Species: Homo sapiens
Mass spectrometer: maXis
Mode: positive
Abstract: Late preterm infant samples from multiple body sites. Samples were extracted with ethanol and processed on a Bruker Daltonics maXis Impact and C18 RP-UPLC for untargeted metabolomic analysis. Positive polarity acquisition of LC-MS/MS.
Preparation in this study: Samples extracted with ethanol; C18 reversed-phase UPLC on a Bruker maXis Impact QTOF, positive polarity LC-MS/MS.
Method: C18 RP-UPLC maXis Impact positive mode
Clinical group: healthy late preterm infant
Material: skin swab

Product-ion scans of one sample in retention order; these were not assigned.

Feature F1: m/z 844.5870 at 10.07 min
337.104 7
844.584 100

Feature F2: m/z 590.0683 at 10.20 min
174.071 3
203.092 4
389.261 4
447.300 4
590.070 100

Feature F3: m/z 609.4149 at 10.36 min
232.116 6
389.261 4
563.388 5
609.415 100

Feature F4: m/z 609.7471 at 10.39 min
174.074 3
222.276 2
389.261 3
409.775 3
563.371 3
609.750 100

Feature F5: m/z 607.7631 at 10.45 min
174.077 42
232.116 68
249.066 36
261.133 40
328.185 39
389.258 56
438.290 36
447.297 100
505.336 58
605.418 39

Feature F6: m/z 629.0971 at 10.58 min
115.077 4
268.874 4
286.887 9
409.272 4
467.305 4
496.332 4
563.374 4
629.096 100

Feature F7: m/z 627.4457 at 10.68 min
232.113 7
409.267 5
542.010 9
560.021 5
624.037 100
625.040 11

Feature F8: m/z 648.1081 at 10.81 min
117.092 4
157.107 5
337.108 67
338.113 8
438.291 4
447.298 4
467.308 4
563.385 6
648.110 100

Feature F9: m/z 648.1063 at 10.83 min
117.094 3
203.094 3
331.216 3
337.107 41
338.111 3
467.818 3
505.338 3
563.375 4
621.419 3
648.108 100

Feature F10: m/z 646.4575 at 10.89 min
117.094 43
232.117 33
337.106 100
389.250 36
409.270 45
438.281 33
447.294 47
505.327 28
505.351 28
563.381 42

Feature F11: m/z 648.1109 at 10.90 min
117.092 3
337.106 16
380.247 5
389.253 4
409.265 4
438.288 4
447.297 3
467.308 4
496.338 3
648.110 100

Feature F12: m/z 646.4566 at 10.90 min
337.105 100
380.254 32
389.256 36
438.293 44
447.295 42
467.308 41
496.331 34
505.337 25
563.379 32
621.419 37

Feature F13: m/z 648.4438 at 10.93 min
337.105 16
338.107 3
389.254 4
409.265 3
447.294 4
467.313 3
505.339 3
563.380 4
621.428 3
648.442 100

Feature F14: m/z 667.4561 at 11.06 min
186.124 3
291.220 4
389.251 8
409.277 4
409.770 4
438.282 5
447.293 4
496.330 7
505.336 5
667.454 100

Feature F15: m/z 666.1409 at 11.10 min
380.249 69
389.256 66
409.261 73
447.296 54
496.341 46
505.332 55
554.371 43
563.384 76
621.418 100
663.461 67

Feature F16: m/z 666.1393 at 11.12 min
351.217 70
389.254 88
438.292 66
438.793 64
447.292 100
467.314 65
496.332 95
505.338 82
563.387 81
621.411 74

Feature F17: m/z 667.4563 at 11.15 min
157.106 4
389.255 4
409.266 3
438.291 5
438.785 3
447.296 8
467.310 4
505.336 5
563.379 3
667.457 100

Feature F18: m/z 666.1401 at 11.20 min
186.127 43
389.250 81
409.271 75
438.291 100
447.292 70
467.308 59
496.332 83
505.338 70
563.375 64
621.419 60

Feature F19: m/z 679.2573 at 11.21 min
288.884 11
337.106 55
338.105 8
365.138 100
366.140 26
563.387 4
676.792 4
677.413 8

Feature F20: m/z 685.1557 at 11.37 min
380.246 100
389.254 51
438.288 74
447.298 55
467.312 58
496.327 52
505.338 68
563.360 51
583.394 53
621.419 37

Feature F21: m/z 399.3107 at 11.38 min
115.963 13
116.974 6
133.975 10
245.941 5
397.294 6
399.308 100

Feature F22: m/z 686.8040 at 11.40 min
186.128 5
380.247 5
409.271 5
438.289 5
447.294 5
505.341 6
563.380 5
621.421 5
679.463 5
686.804 100

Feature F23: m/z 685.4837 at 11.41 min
337.107 48
380.249 59
409.270 57
409.773 56
438.288 48
447.297 100
467.308 61
467.813 47
621.423 94
679.463 63

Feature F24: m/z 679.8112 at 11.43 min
337.107 51
365.137 100
366.138 20
380.245 11
409.266 13
438.291 14
447.296 13
505.333 14
621.412 11
677.411 13

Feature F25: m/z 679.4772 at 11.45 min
117.091 15
337.106 44
365.138 100
366.139 23
409.272 16
467.314 15
496.335 12
505.336 13
563.378 11
677.408 11

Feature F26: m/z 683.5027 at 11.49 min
365.137 60
389.253 62
409.267 88
438.291 84
467.306 100
467.811 65
496.331 77
505.334 61
525.348 60
679.463 66

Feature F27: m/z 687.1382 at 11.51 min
380.246 4
389.247 4
409.268 4
467.313 6
496.331 4
505.339 4
563.381 5
621.418 4
679.458 6
687.138 100

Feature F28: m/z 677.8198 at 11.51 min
117.092 9
337.106 41
338.109 12
365.137 100
366.137 18
380.252 8
389.252 8
409.273 16
467.315 8
563.375 9

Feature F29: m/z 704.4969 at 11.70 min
175.133 20
365.136 100
366.137 22
389.254 22
438.289 27
447.287 17
467.307 36
496.328 45
505.331 21
679.457 19

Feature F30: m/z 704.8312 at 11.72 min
117.092 23
365.137 100
380.248 24
389.253 31
409.270 32
438.288 40
447.298 28
496.333 27
505.338 23
525.349 32

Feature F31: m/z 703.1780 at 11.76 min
365.138 100
380.245 44
409.268 71
438.284 36
467.308 88
496.330 52
505.345 44
563.379 37
621.426 46
679.468 48

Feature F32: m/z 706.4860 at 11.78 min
365.138 15
380.249 5
409.269 10
438.289 6
447.295 4
467.312 5
496.332 5
505.339 5
621.417 5
706.485 100

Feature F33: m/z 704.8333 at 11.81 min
365.137 100
409.265 37
438.292 50
438.789 24
447.298 29
467.310 39
496.329 25
505.331 29
621.416 33
679.460 33

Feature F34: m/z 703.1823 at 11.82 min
365.136 73
409.271 59
438.291 54
438.794 52
467.310 100
467.814 52
496.329 75
505.340 57
563.381 61
679.460 59

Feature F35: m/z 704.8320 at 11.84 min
186.125 31
365.137 100
409.271 53
438.289 36
438.789 30
447.294 47
467.311 49
496.329 58
505.334 35
679.459 64

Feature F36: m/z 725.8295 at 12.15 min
409.266 2
467.313 3
496.324 2
554.377 2
724.247 2
725.830 100

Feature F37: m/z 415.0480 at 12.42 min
105.035 35
149.060 100
150.063 13
150.984 14
195.011 8
212.985 18
220.988 6
239.001 20
265.016 6
283.025 30
